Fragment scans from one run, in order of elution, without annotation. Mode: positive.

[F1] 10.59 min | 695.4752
- high (>20%): 648.428	648.093	648.761	649.096	389.243	409.255	482.306	424.262	453.286	496.320	621.408	505.328	679.449	447.285	438.276	693.701	424.767	477.294

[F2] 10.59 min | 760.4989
- high (>20%): 760.501
- mid (5-20%): 711.805
- low (<5%): 712.135	712.471	711.460	491.303	757.501	648.426	696.795	343.213	359.205	424.760	395.247	417.260	437.764	475.299	697.120	713.460

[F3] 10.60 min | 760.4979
- high (>20%): 760.499
- mid (5-20%): 711.807
- low (<5%): 712.135	712.465	648.426	696.793	711.462	447.284	490.298	563.366	697.453	446.272	505.322	267.166	648.096	757.948	431.774	381.223

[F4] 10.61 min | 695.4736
- high (>20%): 648.094	648.426	648.764	424.263	453.283	693.436	447.282	679.447	419.253	693.190	389.243	438.286	467.297	175.132	593.371	477.294	692.942	409.258

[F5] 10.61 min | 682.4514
- high (>20%): 682.452
- low (<5%): 663.104	679.446	375.231	380.240	433.273	402.261	117.088	373.226	389.243	563.370	678.943	679.180	467.294	448.290	439.276	447.283	505.319

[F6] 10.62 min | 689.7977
- high (>20%): 424.263	648.430	648.096	453.285	395.243	117.089	233.167	482.308	511.324	366.223	496.322	389.245	453.784	648.773	505.322	477.295	409.263	467.301

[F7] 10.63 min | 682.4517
- high (>20%): 682.452
- low (<5%): 342.208	431.273	489.820	505.323	467.300	433.268	489.310	447.288	679.452	351.216	563.370	402.745	518.838	496.321	621.406	678.683	344.213

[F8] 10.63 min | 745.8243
- high (>20%): 745.823
- mid (5-20%): 697.461	697.128	696.795
- low (<5%): 697.793	726.480	447.281	709.462	526.326	497.297	698.128	395.245	216.131	409.260	698.466	726.137	742.154	419.259

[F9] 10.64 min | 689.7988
- high (>20%): 648.423	648.091	395.246	482.303	424.260	447.287	313.193	409.259	366.219	453.283	489.307	511.331	482.812	648.769	687.783	496.320	389.238	438.279

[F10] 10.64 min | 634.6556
- high (>20%): 634.662
- mid (5-20%): 158.964	468.296	116.078	419.247	115.074	503.307	563.353	447.280	570.352	373.225	99.078	505.324	389.242	481.326	403.272	394.245	606.377

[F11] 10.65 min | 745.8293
- high (>20%): 745.830
- mid (5-20%): 697.466
- low (<5%): 697.130	696.797	697.800	99.081	463.291	468.793	497.317	453.292	449.267	424.266	468.294	682.116	409.260	584.389	388.242	743.514

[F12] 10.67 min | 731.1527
- high (>20%): 731.155
- mid (5-20%): 682.457	682.788	682.118
- low (<5%): 683.125	711.461	683.456	117.092	446.281	693.201	433.272	409.764	375.232	693.447	453.287	712.137	475.306	438.278

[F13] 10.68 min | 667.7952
- high (>20%): 667.795
- low (<5%): 505.341	621.425	447.296	467.309	380.250	438.294	389.255	409.270	371.245	648.444	563.380	186.124	496.331	313.203	387.242	525.360	487.322

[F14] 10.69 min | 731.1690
- high (>20%): 731.170
- mid (5-20%): 682.805	682.469	682.133
- low (<5%): 683.136	475.305	447.297	175.135	438.799	115.075	446.784	402.257	482.318	359.225	405.247	347.207	417.267	395.255

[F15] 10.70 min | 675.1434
- high (>20%): 467.316	402.261	409.273	373.240	117.092	496.332	431.285	438.292	438.797	491.325	433.284	489.328	447.298	431.790	175.135	233.179	518.345	317.196

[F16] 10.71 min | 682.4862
- high (>20%): 682.486
- low (<5%): 665.466	447.307	460.314	621.435	679.479	505.349	409.283	489.334	496.349	438.304	389.264	431.293	433.292	467.322	431.792	402.773	402.271

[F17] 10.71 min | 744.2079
- high (>20%): 696.828	391.244	697.161	410.271	741.191	438.299	740.517	740.854	496.343	389.261	491.332	497.337	741.857	526.860	697.486	554.883	555.889	739.506

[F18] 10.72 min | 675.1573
- high (>20%): 402.276	431.292	375.246	467.322	438.808	505.353	433.290	344.229	409.277	380.256	460.317	489.340	438.300	409.785	373.251	489.843	447.306	549.381

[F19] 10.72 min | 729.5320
- high (>20%): 682.818	682.485	682.150	683.151	417.274	505.349
- mid (5-20%): 475.320	447.309	467.317	117.095	725.834	504.343	446.299	726.165	683.818	419.281	313.211	460.307

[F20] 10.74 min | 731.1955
- high (>20%): 731.196
- low (<5%): 682.829	682.497	682.159	409.288	504.351	679.487	505.354	683.167	563.407	417.280	438.307	729.522	463.308	351.239	447.311	331.221	402.269

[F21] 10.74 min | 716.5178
- high (>20%): 716.517
- mid (5-20%): 667.817	668.154	667.478
- low (<5%): 668.489	117.096	668.817	453.308	525.381	709.503	651.455	505.351	447.310	696.838	563.398	233.187	389.267	697.164

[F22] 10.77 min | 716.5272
- high (>20%): 716.528
- mid (5-20%): 667.827	668.160
- low (<5%): 667.493	668.498	389.278	668.833	453.315	424.796	186.133	467.334	505.366	419.286	380.264	117.097	313.216	511.363	679.500

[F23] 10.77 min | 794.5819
- high (>20%): 794.580	745.874
- mid (5-20%): 746.213	745.539	746.546	668.489	682.516	740.197	746.888
- low (<5%): 667.493	716.287	731.542	730.529	716.180	323.211	489.847	377.220	667.847

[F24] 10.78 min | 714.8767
- high (>20%): 667.493	667.828	668.161	668.499	511.366
- mid (5-20%): 438.310	395.273	453.322	525.380	709.518	651.469	453.825	496.360	117.097	467.334	389.278	505.362	380.265

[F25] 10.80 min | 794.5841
- high (>20%): 794.582
- mid (5-20%): 745.540	746.221	745.878	730.870
- low (<5%): 716.538	668.146	667.840	716.875	729.547	512.348	679.499	788.696	475.337	746.552	157.129	425.282	453.314

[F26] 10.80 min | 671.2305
- high (>20%): 667.829	668.164	668.498	667.492	668.832
- mid (5-20%): 669.166
- low (<5%): 671.236	669.503	668.250

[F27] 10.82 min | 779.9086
- high (>20%): 779.907
- mid (5-20%): 731.206	731.544
- low (<5%): 667.826	731.882	732.205	410.281	667.492	716.540	716.199	716.871	175.145	668.163	419.284	467.341	737.116	668.482	696.488

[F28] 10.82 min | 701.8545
- high (>20%): 701.853
- low (<5%): 117.099	431.313	682.510	447.322	371.257	460.318	380.271	361.244	433.300	108.092	563.398	313.217	438.319	496.864	175.144	409.294	99.085

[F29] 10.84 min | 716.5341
- high (>20%): 716.534
- low (<5%): 667.829	668.167	667.499	668.500	540.389	361.241	380.267	419.290	409.295	373.257	447.318	714.538	366.257	482.346	409.795	453.323	651.473

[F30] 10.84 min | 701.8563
- high (>20%): 701.857
- low (<5%): 117.099	409.301	344.242	431.305	313.219	447.320	518.373	389.272	505.370	433.303	491.357	380.273	665.487	679.513	682.503	438.826	518.877

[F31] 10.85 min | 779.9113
- high (>20%): 779.911
- mid (5-20%): 731.537
- low (<5%): 730.889	731.877	731.212	667.831	716.530	776.570	668.166	732.215	496.363	490.348	667.495	737.550	716.194	549.408	469.331	778.071

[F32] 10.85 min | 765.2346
- high (>20%): 765.235	716.527
- mid (5-20%): 716.869	717.199	716.201
- low (<5%): 717.538	482.350	716.627	424.301	554.403	496.365	446.320	717.286	460.315	230.165	380.272	380.767	745.556

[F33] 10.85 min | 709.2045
- high (>20%): 667.832	667.493	482.342	482.849	395.276	707.510	424.300	668.163	511.362	540.393	175.144	511.869	707.181	453.327	380.268	322.227	554.912	686.844

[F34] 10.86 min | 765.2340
- high (>20%): 765.233
- mid (5-20%): 716.861	716.531	717.200
- low (<5%): 717.869	716.197	584.425	424.301	117.096	717.525	701.520	679.518	745.571	729.761	133.095	555.391	388.263	482.349

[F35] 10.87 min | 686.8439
- high (>20%): 686.843	667.496
- mid (5-20%): 667.831	668.161	409.293	117.097
- low (<5%): 671.236	505.366	447.325	467.336	313.218	680.492	649.716	583.428	679.501	389.277	563.418	668.501

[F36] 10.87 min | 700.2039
- high (>20%): 431.305	409.290	402.286	697.188	697.509	438.813	491.350	447.327	696.847	380.273	697.002	389.277	117.099	489.352	696.760	697.259	505.365	460.331

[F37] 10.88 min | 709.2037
- high (>20%): 667.498	686.844	707.505	687.177	667.834	395.280	687.511	117.101	424.304	361.242	687.841	496.358	447.329	424.810	402.279	707.194	482.838	511.370

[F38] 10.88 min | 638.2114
- high (>20%): 638.214	367.240
- mid (5-20%): 231.080	371.144	173.118	339.746	439.298	585.914	635.204	475.378	165.122	628.139	635.504	349.742	403.776	490.348	583.895	461.315

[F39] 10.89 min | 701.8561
- high (>20%): 701.856
- low (<5%): 447.322	460.329	563.412	373.261	433.303	409.290	489.352	547.396	665.485	438.316	389.274	607.440	467.337	496.352	431.306	402.786	505.362

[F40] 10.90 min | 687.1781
- high (>20%): 687.178
- mid (5-20%): 667.494
- low (<5%): 679.508	467.337	668.167	685.497	447.317	505.371	667.833	438.312	342.237	389.272	117.101	157.112	525.381	583.427	352.253	115.083

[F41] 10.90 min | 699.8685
- high (>20%): 433.304	697.003	696.751	489.348	373.261	518.378	460.338	447.318	431.303	402.287	697.254	438.314	563.412	696.505	525.381	467.338	117.098	505.365

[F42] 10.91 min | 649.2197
- high (>20%): 649.219	647.475
- mid (5-20%): 133.095	643.815	525.376	418.777	431.314	255.170	495.357	644.955	554.895	569.871	318.126	423.794	488.351	551.396	380.270	313.224

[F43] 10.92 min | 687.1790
- high (>20%): 687.178
- low (<5%): 447.321	496.361	438.317	685.491	667.505	389.277	409.292	505.366	467.842	679.500	563.414	525.382	467.338	186.134	371.267	351.749	313.220

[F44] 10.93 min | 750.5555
- high (>20%): 750.557
- mid (5-20%): 701.521	702.187	701.855
- low (<5%): 702.524	702.852	446.317	409.298	533.382	460.324	652.471	438.820	518.374	702.273	409.796	562.404	563.408	417.289

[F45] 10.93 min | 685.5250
- high (>20%): 679.503	380.268	438.314	447.319	563.407	467.337	409.798	682.500	409.292	496.856	389.275	351.247	438.818	496.358	331.231	621.459	186.138	117.098

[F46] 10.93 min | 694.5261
- high (>20%): 438.318	431.810	489.349	409.288	447.316	433.301	438.816	344.237	460.330	496.355	547.902	431.305	439.312	547.398	460.830	553.396	402.785	549.390

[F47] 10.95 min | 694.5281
- high (>20%): 431.308	117.097	489.351	460.328	467.339	433.301	375.259	409.299	612.443	692.500	447.322	438.315	380.269	549.391	505.362	467.839	563.409	496.867

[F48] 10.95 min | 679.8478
- high (>20%): 438.316	447.320	467.338	380.268	505.362	438.815	389.274	409.291	496.361	313.218	467.837	233.190	175.144	409.794	525.387	117.099	215.161	583.927

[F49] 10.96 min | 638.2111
- high (>20%): 638.214
- mid (5-20%): 382.259	158.975	340.218	163.031	188.116	298.993	469.320	555.375	416.960	363.276	496.861	635.147	635.435	438.296	547.895	474.324	498.339

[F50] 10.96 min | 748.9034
- high (>20%): 701.854	701.522	702.185	702.524	475.333	504.355	745.873
- mid (5-20%): 446.308	679.498	533.889	695.502	447.321	438.817	117.100	395.774	562.427	637.450	533.378

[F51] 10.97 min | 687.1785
- high (>20%): 687.179
- low (<5%): 389.273	447.321	679.500	467.335	409.293	685.493	467.838	563.412	380.270	351.245	438.315	621.455	505.364	554.405	496.362	331.227	186.137

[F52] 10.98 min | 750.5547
- high (>20%): 750.555
- low (<5%): 701.854	702.187	701.520	702.526	562.405	417.284	737.547	157.133	447.323	117.098	409.290	379.259	186.135	687.172	620.446	424.298	686.836

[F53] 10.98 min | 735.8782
- high (>20%): 735.878
- mid (5-20%): 687.175	687.511	686.842	687.846
- low (<5%): 389.270	489.350	467.840	453.318	424.310	313.217	380.262	685.748	687.448	438.820	688.174	419.285	716.185

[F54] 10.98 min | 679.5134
- high (>20%): 447.318	438.315	467.333	409.292	389.274	313.221	438.815	467.838	380.274	563.411	380.769	351.245	117.097	342.241	175.143	409.793	505.367	496.359

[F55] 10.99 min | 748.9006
- high (>20%): 701.523	702.183	701.856	702.526	438.317	475.332	446.816	409.294	745.218	417.288	191.140	563.407
- mid (5-20%): 165.107	591.428	745.876	475.839	533.383	746.543

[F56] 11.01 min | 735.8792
- high (>20%): 735.879
- mid (5-20%): 687.177	687.512	686.845
- low (<5%): 687.850	467.338	688.513	389.274	447.319	688.178	679.506	453.316	409.299	424.299	438.314	117.098	554.398	505.366

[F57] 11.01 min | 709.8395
- high (>20%): 687.178	686.843	687.512	687.845
- mid (5-20%): 688.179	707.759	688.516	674.734	674.987	447.319	687.299	687.623	687.096	667.826	687.052
- low (<5%): 371.269	707.184	409.290

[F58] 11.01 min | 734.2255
- high (>20%): 687.178	686.843	687.514	687.845
- mid (5-20%): 419.288	569.916	409.294	511.363	424.295	569.415	389.274	731.211	621.453	467.336	731.545	688.174	593.421	467.841

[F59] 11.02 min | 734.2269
- high (>20%): 686.841	687.180	687.512	687.850
- mid (5-20%): 453.319	438.317	688.182	467.333	730.860	419.288	395.274	651.471	540.388	380.266	409.798	540.893	511.870	482.342

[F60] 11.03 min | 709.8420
- high (>20%): 687.176	686.842	687.511	687.845
- mid (5-20%): 688.180	706.523	706.861	707.757	707.506	706.185	674.730	708.011	525.392	687.054
- low (<5%): 674.994	686.095	467.337	688.512

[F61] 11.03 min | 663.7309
- high (>20%): 663.730
- mid (5-20%): 505.845	221.017	226.958	388.268	583.921	158.975	570.397	505.360	448.317	627.221	532.358	458.827	645.116	151.089	330.216	396.262	337.233

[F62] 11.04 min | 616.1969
- high (>20%): 616.202	343.242	319.198	548.391	352.860	175.975
- mid (5-20%): 177.137	601.150	454.316	106.954	460.841	564.407	251.039	160.060	360.032	409.793	512.871	196.037

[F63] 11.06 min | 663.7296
- high (>20%): 663.725
- mid (5-20%): 432.300	425.281	388.275	226.965	438.310	534.370	512.343	620.951	158.972	648.974	504.851	519.362	526.032	360.235	470.336	177.125	577.411

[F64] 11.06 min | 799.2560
- high (>20%): 799.254
- mid (5-20%): 687.515	687.185	750.562	751.226	750.887	687.843	750.218	735.531	701.849	117.100	688.171	751.557	686.846	584.429	667.488	721.201
- low (<5%): 734.860

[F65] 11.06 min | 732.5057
- high (>20%): 687.179	686.844	687.512	687.849
- mid (5-20%): 447.320	511.364	688.177	730.545	496.358	424.296	505.371	389.275	395.275	438.312	679.502	337.228	233.186	453.322

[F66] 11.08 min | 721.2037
- high (>20%): 721.203
- low (<5%): 433.306	701.514	402.282	467.832	438.319	373.259	491.349	438.809	431.305	621.461	518.879	447.324	505.366	215.159	702.189	679.507	244.179

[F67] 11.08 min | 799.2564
- high (>20%): 799.255
- mid (5-20%): 750.559	751.219	424.306
- low (<5%): 750.898	467.352	460.336	526.366	467.838	453.316	491.357	686.838	687.850	735.537	750.218	621.461	496.863	687.178

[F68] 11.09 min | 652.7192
- high (>20%): 652.722
- mid (5-20%): 541.390	424.297	468.325	444.656	621.464	599.420	649.230	377.230	474.658	651.176	381.773	503.866	649.734	308.198	533.874	481.351	548.379

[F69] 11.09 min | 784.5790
- high (>20%): 784.580	735.879
- mid (5-20%): 736.206	736.553	735.539	736.880	765.573	489.352	686.836
- low (<5%): 687.851	511.366	352.229	453.314	402.282	482.857	467.333	775.542	303.187

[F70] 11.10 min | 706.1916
- high (>20%): 706.192	686.845	687.178
- mid (5-20%): 687.846	687.516	438.323	702.531
- low (<5%): 702.860	505.372	331.234	467.335	621.453	291.242	438.812	235.165	380.273	389.273	467.837

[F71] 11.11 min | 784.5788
- high (>20%): 784.582
- mid (5-20%): 735.874	736.208	736.878	735.550
- low (<5%): 736.559	720.866	410.283	475.332	446.820	764.899	527.374	460.330	117.098	686.851	388.262	467.338	740.538

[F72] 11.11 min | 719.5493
- high (>20%): 518.374	460.332	489.346	505.362	431.309	496.366	467.337	380.273	438.817	525.894	434.311	389.275	266.196	447.316	115.085	433.304	409.289	679.504

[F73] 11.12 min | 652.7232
- high (>20%): 652.724
- mid (5-20%): 504.857	613.943	335.220	634.433	475.333	569.906	394.260	383.927	502.849	583.425	323.224	404.270	459.986	311.182	328.232	424.311	379.271

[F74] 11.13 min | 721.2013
- high (>20%): 721.201
- low (<5%): 460.332	489.350	431.298	467.334	447.318	665.487	563.411	186.135	373.257	433.304	389.276	460.825	491.349	505.364	438.320	621.455	402.280

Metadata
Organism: Mus musculus
Acquired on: maXis
Study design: Fecal metabolomics of young male mice given human milk oligosaccharides or related oligosaccharides (2FL, 3SL, 6SL, GOS, pooled HMO) in drinking water. Feces were sampled before, during and after treatment to follow the metabolic effect over time.
Method: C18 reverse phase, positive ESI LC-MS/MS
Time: day after treatment: d8
Material: feces
Treatment: pHMO in drinking water
Treatment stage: Post-treatment
Keywords: Metabolomics
Repository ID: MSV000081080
